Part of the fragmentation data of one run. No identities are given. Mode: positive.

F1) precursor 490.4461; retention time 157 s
  55.0584,10
  83.0876,22
  100.1134,261
  195.1267,22
  309.2096,58
  310.2151,143
  369.2228,14
  370.2412,52
  370.2615,10
  391.3312,16
  391.3525,14
  430.2532,20
  455.3707,9
  473.2835,15
  473.3419,10
  490.4467,999

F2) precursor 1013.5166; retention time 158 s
  581.2449,112
  637.3040,988
  654.3294,242
  736.4091,999
  737.4119,33
  974.9282,49
  1013.5173,342

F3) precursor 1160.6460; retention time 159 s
  524.3711,43
  531.2736,230
  630.3786,999
  1160.6393,107

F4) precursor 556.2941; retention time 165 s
  100.1131,264
  131.0813,22
  159.0817,85
  175.0195,28
  253.1253,20
  371.2253,42
  483.1931,38
  539.2527,490
  556.2922,999

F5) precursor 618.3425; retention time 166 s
  88.0775,128
  88.1136,215
  119.0863,109
  133.0653,26
  263.1291,43
  307.1170,21
  397.2014,59
  411.1823,33
  531.2732,569
  618.3497,999

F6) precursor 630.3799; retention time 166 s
  100.1135,340
  119.0864,260
  133.0653,65
  263.1281,113
  307.1176,51
  397.2021,171
  411.1809,87
  531.2740,999
  630.3774,875

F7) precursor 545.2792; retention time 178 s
  165.0316,39
  183.0416,150
  229.0029,311
  379.1064,100
  435.1671,999
  545.2779,352

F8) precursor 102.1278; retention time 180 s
  58.0687,97
  60.0479,713
  60.0840,147
  74.0988,70
  102.1297,999

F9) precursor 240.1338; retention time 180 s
  85.0419,605
  106.0365,100
  114.0292,69
  127.0849,899
  180.9787,197
  195.1244,45
  198.0929,137
  198.1227,46
  240.1331,999

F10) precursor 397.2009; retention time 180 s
  100.1114,138
  119.0874,940
  133.0643,239
  135.0793,40
  352.1790,65
  397.1978,999

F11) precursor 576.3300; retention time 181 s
  119.0853,306
  133.0655,44
  263.1274,114
  307.1220,46
  397.1996,110
  411.1773,67
  531.2758,999
  576.3331,492

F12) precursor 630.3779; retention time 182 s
  100.1135,254
  119.0863,154
  133.0654,36
  263.1283,59
  307.1165,33
  397.2002,97
  411.1800,43
  531.2746,754
  630.3790,999

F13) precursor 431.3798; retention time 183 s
  167.0717,630
  173.1296,321
  332.1820,999
  413.3224,248

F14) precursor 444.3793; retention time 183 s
  59.0647,115
  83.0890,77
  100.1135,644
  310.2155,188
  315.1838,100
  323.2254,313
  324.2289,999
  384.2513,227
  384.2719,110
  399.2412,90
  399.2674,45
  444.3767,281

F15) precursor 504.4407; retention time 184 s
  100.1129,128
  309.2115,108
  310.2134,83
  310.2288,36
  323.2264,422
  324.2285,999
  383.2467,190
  384.2485,519
  384.2703,40
  421.2170,31
  443.2722,75
  444.2013,54
  444.2720,369
  487.2851,45

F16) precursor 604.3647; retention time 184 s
  74.0996,55
  88.1146,50
  100.1105,48
  119.0826,35
  165.0257,27
  353.3237,120
  381.3128,125
  397.2113,42
  399.3253,64
  440.1990,22
  440.2197,67
  449.1784,23
  544.2582,75
  544.4023,99
  587.3342,39
  587.4203,77
  587.4529,52
  604.3591,999

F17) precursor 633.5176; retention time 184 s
  59.0635,237
  83.0928,32
  100.1154,328
  101.1093,70
  101.1198,114
  119.0867,114
  120.0839,76
  399.1955,104
  533.2708,528
  534.2820,999
  534.3126,121
  534.3393,121
  534.3491,301
  573.2338,166
  573.4501,167
  616.1823,129
  633.5159,659

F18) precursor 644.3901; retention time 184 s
  89.0638,18
  100.1141,94
  119.0872,92
  133.0684,29
  133.0823,22
  133.1066,22
  220.1760,28
  229.0054,19
  263.1248,21
  277.1494,74
  321.1352,23
  371.2259,25
  409.2007,39
  411.2186,78
  435.1763,93
  459.2822,130
  545.1525,60
  545.2871,432
  644.3884,999

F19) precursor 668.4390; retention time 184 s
  59.0635,73
  100.1145,96
  273.2575,32
  309.2087,470
  310.2147,419
  323.2271,656
  324.2281,595
  383.2572,37
  384.2459,75
  569.3781,365
  607.5068,94
  608.5007,999
  668.4332,583

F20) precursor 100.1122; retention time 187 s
  53.0413,40
  55.0582,999
  83.0877,733
  100.1144,605

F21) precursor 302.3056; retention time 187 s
  59.0636,64
  67.0564,13
  88.1166,68
  95.0857,24
  102.0945,8
  121.1025,27
  155.1111,45
  163.0735,62
  179.1355,32
  189.9949,11
  200.1431,23
  201.0647,23
  203.1847,34
  261.1469,13
  267.1964,171
  267.2239,39
  285.1511,122
  285.2132,41
  285.2263,20
  302.3083,999

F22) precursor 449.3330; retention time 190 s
  59.0631,159
  104.9919,79
  117.0088,36
  243.0151,57
  315.2278,109
  348.1931,31
  350.2055,31
  361.0890,32
  367.2844,999
  371.2057,32
  389.2576,421
  417.1507,34

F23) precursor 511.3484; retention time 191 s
  58.8899,11
  59.0628,203
  100.1113,32
  133.0683,8
  184.0691,10
  184.0772,22
  367.2826,14
  368.2841,27
  415.2690,14
  451.2407,30
  451.2692,8
  451.2902,23
  455.1407,15
  470.3238,15
  511.3526,999

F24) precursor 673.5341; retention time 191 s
  329.2439,999
  367.2820,122
  389.2668,59
  574.4038,75
  613.5087,94
  673.5312,598

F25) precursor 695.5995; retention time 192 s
  350.3063,32
  351.3091,999
  580.5419,166
  695.6035,339

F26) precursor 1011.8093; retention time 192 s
  667.5135,877
  727.5356,161
  951.6652,30
  951.7134,49
  1011.8064,999

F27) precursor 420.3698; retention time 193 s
  84.0847,55
  129.0166,130
  139.0050,65
  177.1116,85
  185.0800,295
  213.0758,67
  217.0267,91
  252.9937,54
  259.1454,55
  259.1616,103
  273.0971,98
  281.0112,134
  294.2023,59
  309.0461,120
  312.9996,91
  325.0430,268
  329.1510,190
  329.1706,95
  336.1905,126
  337.1945,151
  337.2212,113
  338.2034,999
  379.2318,324
  385.1367,90
  385.2990,125
  403.2347,277
  403.3500,96
  420.3699,819

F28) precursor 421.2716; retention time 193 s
  112.9996,258
  143.1555,61
  154.9376,40
  169.0258,874
  238.0997,29
  256.9623,34
  257.0025,133
  278.1470,32
  300.9905,33
  314.0107,68
  326.0411,96
  330.1536,58
  338.2147,51
  339.1874,70
  356.0934,80
  361.0430,36
  380.2297,37
  386.1415,62
  404.2364,85
  421.2722,999

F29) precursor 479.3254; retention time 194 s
  59.0628,262
  88.0743,37
  88.0830,31
  88.1141,127
  89.0837,15
  89.1130,15
  100.1103,36
  323.2281,29
  396.2292,43
  419.2082,56
  462.2528,23
  479.3217,999

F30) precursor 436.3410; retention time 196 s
  84.0823,80
  121.0258,52
  125.0354,53
  149.0241,596
  167.0357,185
  261.1486,244
  279.1577,159
  337.2062,29
  376.0943,92
  391.2835,677
  436.3371,999

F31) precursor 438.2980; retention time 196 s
  113.0010,157
  169.0257,889
  419.9468,32
  421.2719,999
  438.2983,319

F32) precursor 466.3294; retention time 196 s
  83.0855,81
  100.1131,82
  255.1758,71
  367.1916,28
  367.2173,114
  383.1672,87
  406.2392,254
  413.2992,90
  413.3155,90
  466.3270,999

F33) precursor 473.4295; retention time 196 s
  59.0633,326
  70.0712,103
  88.0755,999
  88.1134,847
  353.2338,87
  390.1820,243
  413.2760,313
  473.4274,498

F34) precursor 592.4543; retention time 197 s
  59.0624,43
  100.1172,203
  119.0841,91
  161.1317,35
  279.2299,485
  283.0469,62
  385.3100,73
  475.3350,81
  521.4443,42
  557.4563,386
  574.1650,133
  575.2674,111
  575.4585,791
  592.4561,999

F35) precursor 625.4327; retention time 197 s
  165.0919,53
  166.0953,375
  370.1278,107
  432.3939,999
  505.1668,311
  507.2213,125
  521.1849,253
  565.2143,527
  565.2390,560
  565.2620,461
  565.3653,757

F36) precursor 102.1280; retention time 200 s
  58.0680,68
  60.0476,676
  60.0840,136
  74.0986,56
  102.1298,999

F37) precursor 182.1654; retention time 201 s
  98.9760,73
  99.0964,146
  123.0954,41
  124.0816,82
  140.0083,130
  140.0868,130
  182.1672,999

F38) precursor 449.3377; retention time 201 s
  59.0634,548
  127.0883,52
  366.1873,44
  414.3168,164
  432.3430,72
  449.3389,999

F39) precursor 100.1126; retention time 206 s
  53.0421,33
  55.0580,999
  83.0877,661
  100.1141,540

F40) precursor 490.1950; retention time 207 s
  83.0848,87
  100.1132,999
  117.0332,58
  133.0126,53
  133.0216,41
  159.0807,213
  175.0616,431
  233.1014,672
  307.1182,42
  307.1265,63
  367.8761,69
  391.2830,130
  473.1604,306
  473.1800,220
  490.1960,264

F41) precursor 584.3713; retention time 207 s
  100.1124,322
  183.1205,12
  185.1400,48
  279.1223,44
  333.1776,16
  351.2002,124
  510.1818,80
  511.1913,100
  522.2584,40
  539.2770,102
  567.2310,42
  567.2562,63
  584.3751,999

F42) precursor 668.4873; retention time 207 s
  100.1137,115
  119.0846,53
  237.1694,37
  569.3171,72
  569.3549,43
  569.3762,51
  569.3990,246
  583.3463,44
  668.4792,999

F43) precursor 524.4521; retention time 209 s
  71.0873,20
  88.1133,64
  89.0607,46
  100.1155,144
  104.1117,47
  133.0653,69
  133.0857,51
  153.0547,22
  177.1052,51
  184.0730,383
  201.0585,34
  283.1707,22
  283.1843,71
  313.1789,28
  313.3034,35
  339.0945,44
  373.2246,23
  419.3434,37
  425.2902,37
  425.3036,62
  464.2673,26
  471.4227,65
  489.4289,111
  506.3439,50
  506.3687,45
  506.3892,27
  507.4303,505
  524.4570,999

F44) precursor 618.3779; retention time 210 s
  88.0768,198
  88.1136,792
  119.0854,158
  307.1273,37
  397.1983,31
  397.2078,49
  477.3561,46
  500.1627,39
  514.1494,48
  531.2781,999
  559.1725,104
  577.2097,76

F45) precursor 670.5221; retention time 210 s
  100.1119,193
  101.1040,11
  101.1197,7
  102.1297,9
  119.0838,7
  120.0872,27
  198.1482,26
  203.1116,20
  369.1806,126
  427.3286,19
  447.1647,24
  570.3962,36
  570.4277,16
  571.3359,41
  571.4125,16
  571.4399,35
  585.3854,22
  653.3360,224
  670.5235,999

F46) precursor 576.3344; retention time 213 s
  100.1109,56
  119.0865,219
  133.0632,53
  159.1194,32
  217.1203,28
  263.1223,39
  277.2178,36
  307.1208,50
  397.1978,82
  411.1883,29
  477.3600,24
  516.2148,33
  531.2735,683
  558.4626,25
  559.3027,123
  559.3301,26
  559.4724,159
  576.3418,999

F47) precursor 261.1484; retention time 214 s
  54.9907,100
  98.9743,999
  99.9768,282
  140.0016,298
  141.0040,319
  158.9969,295
  159.0309,547
  160.0304,68
  160.0424,51
  200.0619,228
  201.0598,229

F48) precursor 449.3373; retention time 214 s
  59.0627,765
  59.0849,49
  366.2105,134
  432.2659,40
  449.3368,999

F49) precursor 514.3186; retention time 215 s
  100.1123,175
  119.0866,85
  281.1360,39
  353.3419,16
  391.9122,22
  415.2116,149
  514.3180,999

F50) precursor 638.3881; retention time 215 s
  59.0623,45
  83.0848,8
  100.1115,204
  119.0821,42
  135.0781,27
  145.0322,9
  171.0462,12
  184.0741,19
  187.1146,19
  253.1236,22
  298.3186,32
  405.2013,133
  419.2007,19
  525.1636,32
  526.1699,85
  534.2721,11
  539.2774,146
  539.2978,78
  553.4212,11
  565.2510,11
  578.1965,11
  578.2508,11
  582.2336,48
  582.2564,59
  621.4873,23
  638.3900,999

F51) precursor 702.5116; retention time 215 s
  133.0660,9
  133.0753,18
  171.0961,10
  177.0906,190
  309.1809,14
  503.2650,9
  503.2888,35
  639.4296,10
  658.2607,10
  685.5114,25
  702.5109,999

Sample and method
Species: Homo sapiens
Material: plasma
Method: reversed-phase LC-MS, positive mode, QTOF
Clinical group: scleroderma with PAH
Treatment: peak exercise
Dataset: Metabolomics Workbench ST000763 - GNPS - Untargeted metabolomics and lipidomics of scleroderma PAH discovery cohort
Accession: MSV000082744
